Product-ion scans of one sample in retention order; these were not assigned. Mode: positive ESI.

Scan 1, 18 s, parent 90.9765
strong (>30%): 79.0180 81.0332 88.0231 90.9766
medium (5-30%): 80.0345
weak (<5%): 77.0132 84.0113 85.0748

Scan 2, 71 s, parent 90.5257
strong (>30%): 79.0180 88.0232

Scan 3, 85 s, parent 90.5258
strong (>30%): 79.0180 88.0232

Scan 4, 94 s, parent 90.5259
strong (>30%): 79.0181 88.0233

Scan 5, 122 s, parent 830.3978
strong (>30%): 320.1273 417.1802 474.2004
medium (5-30%): 86.0577 86.0636 86.0941 86.1000 112.0840 115.0837 120.0779 127.0836 129.0990 136.0726 143.0782 143.1146 155.0782 171.0730 171.1092 173.1251 199.1042 223.0748 226.1182 233.1282 238.1188 240.1343 245.0954 252.1340 256.1292 258.1447 263.1056 313.1509 377.1493 399.1689 410.2033
weak (<5%): 153.0989 302.1163

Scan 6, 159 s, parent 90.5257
strong (>30%): 79.0180 88.0232

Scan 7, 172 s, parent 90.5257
strong (>30%): 79.0180 88.0232
medium (5-30%): 75.0771

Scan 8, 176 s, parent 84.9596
strong (>30%): 84.9597
medium (5-30%): 85.0284 85.0396 85.0479 85.0761
weak (<5%): 85.0648

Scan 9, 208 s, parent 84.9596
strong (>30%): 84.9597 85.0397 85.0760
medium (5-30%): 85.0473 85.0648

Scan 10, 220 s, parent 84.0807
strong (>30%): 84.0445 84.0808
medium (5-30%): 84.0555

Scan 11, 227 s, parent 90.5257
strong (>30%): 79.0179 88.0231

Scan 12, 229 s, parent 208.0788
strong (>30%): 84.9598 208.0790
medium (5-30%): 102.9702 120.9807 125.9861 143.9967
weak (<5%): 162.0073 166.0321 193.0555

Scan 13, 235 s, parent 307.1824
strong (>30%): 113.0596 114.0629 115.0641 116.0671

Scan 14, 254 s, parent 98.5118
strong (>30%): 87.0041
medium (5-30%): 77.9990 90.9477 96.0094
weak (<5%): 82.0653

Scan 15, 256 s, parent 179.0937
strong (>30%): 134.0599 151.0627 179.0939
medium (5-30%): 107.0729 150.0550 164.0705

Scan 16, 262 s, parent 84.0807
strong (>30%): 84.0445 84.0809
medium (5-30%): 84.0556

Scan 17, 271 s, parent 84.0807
strong (>30%): 84.0444 84.0808

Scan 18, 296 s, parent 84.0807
strong (>30%): 84.0445 84.0808
medium (5-30%): 84.0555

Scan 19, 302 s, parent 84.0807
strong (>30%): 84.0808
weak (<5%): 76.1019

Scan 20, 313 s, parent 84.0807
strong (>30%): 84.0444 84.0808

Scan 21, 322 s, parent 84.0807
strong (>30%): 84.0445 84.0808
medium (5-30%): 84.0557

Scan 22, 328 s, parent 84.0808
strong (>30%): 84.0808
weak (<5%): 80.0458

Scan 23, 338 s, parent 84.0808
strong (>30%): 84.0809
weak (<5%): 76.1840

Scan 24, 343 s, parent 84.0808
strong (>30%): 84.0445 84.0808
medium (5-30%): 84.0556
weak (<5%): 84.2868

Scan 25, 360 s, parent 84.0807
strong (>30%): 84.0809
weak (<5%): 77.0043

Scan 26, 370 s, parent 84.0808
strong (>30%): 84.0445 84.0808
medium (5-30%): 84.0554
weak (<5%): 84.0041

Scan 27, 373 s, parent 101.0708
strong (>30%): 101.0710
weak (<5%): 89.1121

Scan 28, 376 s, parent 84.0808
strong (>30%): 84.0808
weak (<5%): 77.3503

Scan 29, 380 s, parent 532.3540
strong (>30%): 319.1089 375.1718 431.2343 532.3556
medium (5-30%): 263.0464 309.1289 310.1342 487.2968

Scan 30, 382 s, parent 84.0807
strong (>30%): 84.0808
weak (<5%): 78.1214

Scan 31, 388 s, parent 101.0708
strong (>30%): 101.0709
medium (5-30%): 101.0344 101.0788 101.1071
weak (<5%): 101.1152

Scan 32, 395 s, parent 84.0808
strong (>30%): 84.0809
weak (<5%): 78.9118

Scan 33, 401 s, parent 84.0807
strong (>30%): 84.0444 84.0555 84.0808

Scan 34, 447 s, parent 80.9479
strong (>30%): 80.9480 81.0449
medium (5-30%): 81.0527

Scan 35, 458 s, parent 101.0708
strong (>30%): 101.0710
medium (5-30%): 82.8827

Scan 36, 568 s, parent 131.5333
strong (>30%): 88.0043 90.9767 97.0096 115.9641 121.9660
medium (5-30%): 86.0965 116.9719

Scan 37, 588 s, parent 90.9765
strong (>30%): 79.0181 88.0043 88.0232
medium (5-30%): 89.0017 90.9767

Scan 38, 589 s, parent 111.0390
strong (>30%): 87.0041 88.0042 97.0095
medium (5-30%): 77.9989 79.0180 90.9477
weak (<5%): 99.0136

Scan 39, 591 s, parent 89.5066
strong (>30%): 87.0041
medium (5-30%): 77.9988

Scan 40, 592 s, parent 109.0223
strong (>30%): 86.0065
medium (5-30%): 77.0013 95.0117

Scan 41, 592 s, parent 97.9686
strong (>30%): 87.0041 90.9477
medium (5-30%): 77.9989 86.0064 96.0093

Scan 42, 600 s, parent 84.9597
strong (>30%): 84.9598
medium (5-30%): 85.0398 85.0762
weak (<5%): 84.9114 85.0284 85.0480 85.0841

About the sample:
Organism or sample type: Homo sapiens
Mass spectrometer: Q Exactive
Study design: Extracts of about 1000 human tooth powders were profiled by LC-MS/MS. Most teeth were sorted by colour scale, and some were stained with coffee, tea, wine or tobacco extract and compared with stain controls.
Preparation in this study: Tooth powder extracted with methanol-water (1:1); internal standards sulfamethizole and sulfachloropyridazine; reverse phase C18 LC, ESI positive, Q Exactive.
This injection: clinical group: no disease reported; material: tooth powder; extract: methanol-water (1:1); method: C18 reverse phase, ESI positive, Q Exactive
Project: phase2 1000 teeth
